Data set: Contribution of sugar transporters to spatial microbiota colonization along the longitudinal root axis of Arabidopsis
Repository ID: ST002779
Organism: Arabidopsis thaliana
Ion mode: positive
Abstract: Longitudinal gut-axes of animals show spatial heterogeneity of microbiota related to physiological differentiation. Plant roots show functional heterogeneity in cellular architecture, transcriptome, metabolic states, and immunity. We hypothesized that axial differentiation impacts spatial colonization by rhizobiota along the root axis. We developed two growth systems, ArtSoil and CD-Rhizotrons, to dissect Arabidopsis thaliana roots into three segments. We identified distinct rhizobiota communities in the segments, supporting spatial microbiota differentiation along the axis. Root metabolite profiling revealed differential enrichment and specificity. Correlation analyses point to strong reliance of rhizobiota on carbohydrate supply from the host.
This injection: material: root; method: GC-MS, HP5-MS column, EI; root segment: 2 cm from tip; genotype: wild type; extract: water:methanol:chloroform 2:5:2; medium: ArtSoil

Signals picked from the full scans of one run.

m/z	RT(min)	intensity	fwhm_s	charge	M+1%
131.034	5.50	9.7e3	7	-	-
100.054	5.50	7.0e3	1	-	-
88.019	5.50	5.6e3	1	-	-
129.033	5.50	5.4e3	1	-	-
265.012	5.52	7.1e3	1	1	24
248.981	5.52	3.6e3	1	-	-
190.995	5.52	2.6e3	2	1	22
67.052	5.54	1.0e4	1	1	9
82.075	5.54	8.9e3	1	-	-
83.083	5.54	7.0e3	1	-	-
69.068	5.56	1.1e4	2	-	-
84.090	5.56	3.9e3	1	-	-
61.010	5.56	2.0e4	2	-	-
122.059	5.56	3.7e3	2	1	15
70.019	5.56	3.4e3	2	-	-
150.045	5.56	3.0e3	1	-	-
86.003	5.56	2.9e3	1	-	-
160.075	5.56	2.7e3	1	-	-
92.015	5.56	4.5e3	1	-	-
100.018	5.56	4.0e3	2	-	-
103.041	5.56	3.6e3	1	-	-
131.030	5.59	8.8e3	3	-	-
131.060	5.61	4.5e3	3	-	-
71.083	5.64	3.2e3	1	-	-
131.034	5.65	8.9e3	2	-	-
129.036	5.65	2.6e3	1	-	-
129.032	5.65	3.1e3	2	-	-
102.070	5.70	9.3e3	4	-	-
131.034	5.72	9.2e3	3	-	-
136.047	5.73	2.6e3	1	-	-
175.097	5.74	1.5e4	1	1	17
160.074	5.74	6.7e3	1	1	11
86.056	5.74	6.3e3	1	-	-
142.064	5.74	3.9e3	1	-	-
131.031	5.75	8.7e3	3	-	-
131.083	5.76	2.2e4	1	-	-
89.039	5.81	3.8e3	2	-	-
88.055	5.81	6.9e3	1	-	-
160.097	5.81	4.1e3	2	-	-
167.069	5.83	1.7e4	1	-	-
122.002	5.83	1.2e4	1	1	10
136.021	5.83	6.2e3	1	-	-
97.044	5.83	4.0e3	1	-	-
137.024	5.83	3.1e3	1	-	-
168.068	5.83	3.1e3	1	-	-
95.028	5.83	3.0e3	2	-	-
83.029	5.83	2.9e3	1	-	-
190.996	5.85	1.6e4	1	1	17
225.035	5.85	1.4e4	1	-	-
131.033	5.85	9.9e3	11	-	-
279.062	5.85	8.5e3	1	1	31
247.001	5.85	6.8e3	1	1	23
210.021	5.85	5.8e3	1	-	-
193.006	5.85	4.9e3	1	-	-
189.015	5.85	4.2e3	1	-	-
263.032	5.85	3.8e3	2	-	-
226.036	5.85	2.9e3	1	-	-
176.983	5.85	2.7e3	1	-	-
265.041	5.86	2.7e3	1	-	-
83.046	5.94	3.2e3	2	-	-
207.026	5.97	1.5e4	3	1	21
74.016	5.97	5.1e3	2	-	-
174.053	5.97	1.7e4	1	1	12
89.039	5.97	4.4e3	2	-	-
295.094	5.97	3.3e3	2	-	-
72.050	5.99	7.3e3	1	-	-
151.052	6.02	5.1e3	1	-	-
71.083	6.02	6.8e3	2	-	-
85.098	6.02	4.3e3	1	1	8
70.075	6.02	3.3e3	2	-	-
211.015	6.05	4.6e3	1	-	-
203.031	6.05	3.6e3	1	-	-
279.064	6.06	1.8e4	1	1	30
247.002	6.06	1.4e4	1	1	25
131.031	6.06	1.3e4	2	-	-
210.021	6.06	1.3e4	1	-	-
193.006	6.06	1.0e4	1	1	18
263.033	6.06	9.5e3	1	-	-
189.016	6.06	9.4e3	1	-	-
191.996	6.06	7.6e3	1	-	-
298.092	6.06	6.5e3	1	-	-
176.982	6.06	6.1e3	2	-	-
265.044	6.06	4.9e3	1	-	-
205.046	6.06	3.5e3	1	-	-
264.032	6.06	3.4e3	2	-	-
115.000	6.06	3.0e3	2	-	-
162.967	6.06	3.0e3	1	-	-
117.016	6.06	4.6e3	1	-	-
70.018	6.06	3.1e3	2	-	-
131.063	6.06	1.5e4	2	-	-
60.024	6.06	1.3e4	2	-	-
187.085	6.06	1.1e4	1	1	14
118.045	6.06	8.9e3	2	-	-
132.058	6.06	5.0e3	1	-	-
100.018	6.06	4.2e3	2	-	-
88.017	6.06	3.9e3	1	-	-
91.031	6.06	3.8e3	1	-	-
145.041	6.06	2.6e3	1	-	-
72.037	6.07	2.0e4	1	-	-
64.010	6.07	1.4e4	1	-	-
